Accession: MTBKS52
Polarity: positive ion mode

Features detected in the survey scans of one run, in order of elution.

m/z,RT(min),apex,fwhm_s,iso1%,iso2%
187.109,1.50,2.3e1,5,-,-
683.928,1.50,1.9e1,4,-,-
544.119,1.50,1.8e1,4,-,-
431.957,1.50,1.1e1,4,-,-
263.958,1.51,4.2e1,4,-,-
175.112,1.52,1.3e1,4,-,-
143.032,1.53,9.4e0,5,-,-
188.095,1.54,2.4e1,5,-,-
113.027,1.56,4.1e0,3,-,-
158.008,1.56,6.5e0,5,-,-
149.954,1.57,5.1e0,4,-,-
128.955,1.58,3.4e1,20,-,-
113.966,1.58,2.8e1,9,-,-
104.114,1.58,8.1e0,5,-,-
100.512,1.58,3.0e0,3,-,-
130.050,1.59,2.7e1,12,-,-
162.076,1.59,5.1e0,5,-,-
102.017,1.59,4.1e0,4,-,-
115.044,1.62,5.1e0,5,-,-
228.970,1.62,3.2e1,4,-,-
211.974,1.63,1.9e1,3,-,-
104.108,1.63,1.0e1,7,-,-
314.953,1.63,3.0e0,5,-,-
128.950,1.64,2.3e1,9,-,-
147.053,1.64,1.4e1,3,-,-
139.005,1.64,1.4e1,6,-,-
216.972,1.64,4.1e0,4,-,-
364.071,1.65,8.1e0,3,-,-
182.083,1.66,2.2e1,4,-,-
159.966,1.66,7.6e0,5,-,-
143.964,1.67,1.9e1,3,-,-
323.090,1.67,1.5e1,3,-,-
143.038,1.67,5.1e0,4,-,-
144.955,1.67,3.0e0,2,-,-
236.943,1.67,3.0e0,4,-,-
121.068,1.67,2.1e1,6,-,-
396.063,1.67,4.1e0,5,-,-
643.169,1.69,2.6e1,5,-,-
278.573,1.69,8.1e0,4,-,-
107.946,1.69,4.1e0,5,-,-
130.971,1.70,2.9e1,15,-,-
117.934,1.71,1.1e1,8,-,-
156.968,1.71,8.1e0,6,-,-
169.019,1.71,7.1e0,7,-,-
101.025,1.71,6.1e0,6,-,-
139.057,1.71,3.0e0,3,-,-
182.087,1.72,2.4e1,7,-,-
322.592,1.72,2.3e1,4,-,-
139.963,1.72,9.1e0,7,-,-
146.942,1.73,5.5e0,6,-,-
175.973,1.73,5.1e0,3,-,-
360.150,1.73,4.1e0,2,-,-
385.083,1.73,1.2e1,5,-,-
105.936,1.73,3.0e0,4,-,-
186.958,1.74,1.9e1,4,-,-
514.141,1.74,1.9e1,5,-,-
117.938,1.74,1.5e1,3,-,-
201.972,1.74,1.0e1,4,-,-
114.974,1.74,8.1e0,5,-,-
102.012,1.74,6.1e0,4,-,-
102.088,1.74,3.0e0,4,-,-
130.053,1.75,2.7e1,8,-,-
381.077,1.75,6.1e0,3,-,-
143.958,1.76,1.7e1,7,-,-
124.044,1.77,7.1e0,3,-,-
113.967,1.78,2.7e1,9,-,-
145.054,1.78,3.0e0,6,-,-
127.045,1.79,4.1e0,3,-,-
143.036,1.80,7.4e0,5,-,-
114.078,1.80,5.1e0,4,-,-
158.003,1.81,1.0e1,7,-,-
148.066,1.81,9.1e0,4,-,-
112.968,1.81,8.1e0,3,-,-
107.954,1.81,5.1e0,4,-,-
348.546,1.82,6.1e0,4,-,-
129.024,1.82,6.1e0,6,-,-
229.159,1.84,4.3e1,6,-,-
128.953,1.84,3.2e1,4,-,-
202.955,1.84,7.1e0,4,-,-
119.053,1.86,2.3e1,3,-,-
486.119,1.86,7.1e0,3,-,-
538.133,1.87,2.7e1,3,-,-
130.049,1.87,2.7e1,8,-,-
615.176,1.87,2.2e1,4,-,-
485.140,1.87,1.4e1,5,-,-
420.193,1.87,6.4e0,4,-,-
242.557,1.87,4.1e0,4,-,-
666.084,1.88,4.4e1,4,-,-
113.966,1.89,3.6e1,11,-,-
290.982,1.89,2.5e1,5,-,-
213.981,1.89,2.4e1,2,-,-
152.062,1.89,2.4e1,4,-,-
115.039,1.89,7.1e0,4,-,-
189.959,1.89,3.5e1,3,-,-
241.158,1.89,3.1e1,3,-,-
217.956,1.89,3.1e1,3,-,-
219.136,1.89,2.1e1,3,-,-
159.034,1.89,1.6e1,6,-,-
131.046,1.89,1.0e1,3,-,-
219.052,1.90,2.0e1,7,-,-
